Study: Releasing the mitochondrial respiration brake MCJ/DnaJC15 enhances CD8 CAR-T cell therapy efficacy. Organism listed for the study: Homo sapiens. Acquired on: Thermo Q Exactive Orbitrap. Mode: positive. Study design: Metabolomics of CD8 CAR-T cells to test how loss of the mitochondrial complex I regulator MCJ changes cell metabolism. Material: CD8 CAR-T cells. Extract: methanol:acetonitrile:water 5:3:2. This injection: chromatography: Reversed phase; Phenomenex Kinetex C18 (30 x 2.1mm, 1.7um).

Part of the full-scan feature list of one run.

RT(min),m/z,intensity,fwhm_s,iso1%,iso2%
0.03,213.045,1.4e4,6,-,-
0.04,115.039,1.3e4,5,-,-
0.05,251.185,1.6e4,6,-,-
0.06,327.008,1.2e4,2,-,-
0.07,149.032,1.9e4,4,-,-
0.07,201.112,1.3e4,5,-,-
0.08,140.982,1.7e4,3,-,-
0.08,218.110,1.5e4,6,-,-
0.08,181.159,1.5e4,3,-,-
0.08,154.984,1.3e4,2,-,-
0.08,210.113,1.3e4,4,-,-
0.08,137.060,1.3e4,4,-,-
0.08,209.118,1.3e4,3,-,-
0.08,175.112,1.2e4,4,-,-
0.09,156.042,2.1e4,3,-,-
0.09,87.092,1.8e4,4,-,-
0.09,329.005,1.5e4,3,-,-
0.09,152.947,1.4e4,4,-,-
0.09,187.046,1.4e4,3,-,-
0.10,122.547,1.8e4,3,-,-
0.10,625.237,1.6e4,5,-,-
0.10,187.097,1.5e4,5,-,-
0.10,173.030,1.5e4,6,-,-
0.10,202.107,1.4e4,5,-,-
0.10,99.055,1.4e4,2,-,-
0.10,191.107,1.4e4,3,-,-
0.10,131.082,1.8e4,5,-,-
0.10,159.149,1.5e4,3,-,-
0.10,170.982,1.4e4,3,-,-
0.10,250.955,1.4e4,3,-,-
0.10,156.966,1.2e4,2,-,-
0.11,327.008,1.6e4,2,-,-
0.11,173.117,1.6e4,3,-,-
0.11,163.148,1.4e4,2,-,-
0.12,185.118,3.0e4,4,-,-
0.15,178.059,1.0e5,2,-,-
0.15,169.986,1.4e5,3,-,-
0.15,366.913,1.3e5,3,-,-
0.18,333.965,1.4e5,1,-,-
0.18,170.042,1.4e5,2,-,-
0.18,158.922,1.0e5,3,-,-
0.18,200.907,1.3e5,1,-,-
0.18,300.863,1.1e5,1,-,-
0.18,127.039,8.3e4,4,-,-
0.19,360.054,1.4e5,2,-,-
0.19,152.037,1.2e5,2,-,-
0.19,278.880,1.1e5,2,-,-
0.19,298.180,1.4e5,2,-,-
0.19,512.780,1.4e5,1,-,-
0.19,241.031,1.2e5,3,-,-
0.19,330.821,1.1e5,1,-,-
0.19,85.028,7.6e4,2,-,-
0.19,251.888,7.0e4,2,-,-
0.20,145.134,1.3e5,12,-,-
0.20,375.030,1.0e5,2,-,-
0.20,427.095,8.5e4,1,-,-
0.20,444.056,8.2e4,3,-,-
0.20,174.087,8.1e4,2,-,-
0.20,490.798,8.1e4,1,-,-
0.20,97.028,7.9e4,2,-,-
0.20,256.890,7.8e4,2,-,-
0.20,460.837,7.2e4,1,-,-
0.20,179.040,5.7e4,2,-,-
0.20,113.071,5.7e4,22,-,-
0.20,290.873,5.1e4,3,-,-
0.20,499.056,5.0e4,2,-,-
0.20,210.128,4.1e4,19,-,-
0.20,497.060,4.1e4,2,-,-
0.20,274.900,3.9e4,3,-,-
0.20,709.072,3.4e4,3,-,-
0.21,411.865,1.3e5,3,-,-
0.21,315.080,1.2e5,2,-,-
0.21,467.808,1.1e5,3,-,-
0.21,354.867,1.1e5,2,-,-
0.21,218.943,1.1e5,2,-,-
0.21,438.854,1.0e5,2,-,-
0.21,338.050,8.1e4,3,-,-
0.21,446.053,7.8e4,2,-,-
0.21,350.895,7.3e4,5,-,-
0.21,715.063,7.3e4,3,-,-
0.21,452.843,7.3e4,2,-,-
0.21,245.113,5.9e4,2,-,-
0.21,160.061,5.3e4,6,-,-
0.21,188.880,5.1e4,5,-,-
0.21,106.049,4.2e4,2,-,-
0.21,468.816,9.8e4,2,-,-
0.21,196.961,9.8e4,2,-,-
0.21,356.185,8.5e4,2,-,-
0.21,414.884,8.4e4,2,-,-
0.21,713.067,7.9e4,3,-,-
0.21,156.102,7.0e4,1,-,-
0.21,346.009,6.4e4,11,-,-
0.21,340.047,5.8e4,5,-,-
0.21,436.866,4.4e4,4,-,-
0.21,116.011,4.2e4,2,-,-
0.21,170.914,4.0e4,4,-,-
0.21,274.092,3.9e4,1,-,-
0.22,128.071,1.2e5,23,-,-
0.22,428.036,1.2e5,1,-,-
0.22,364.065,1.1e5,1,-,-
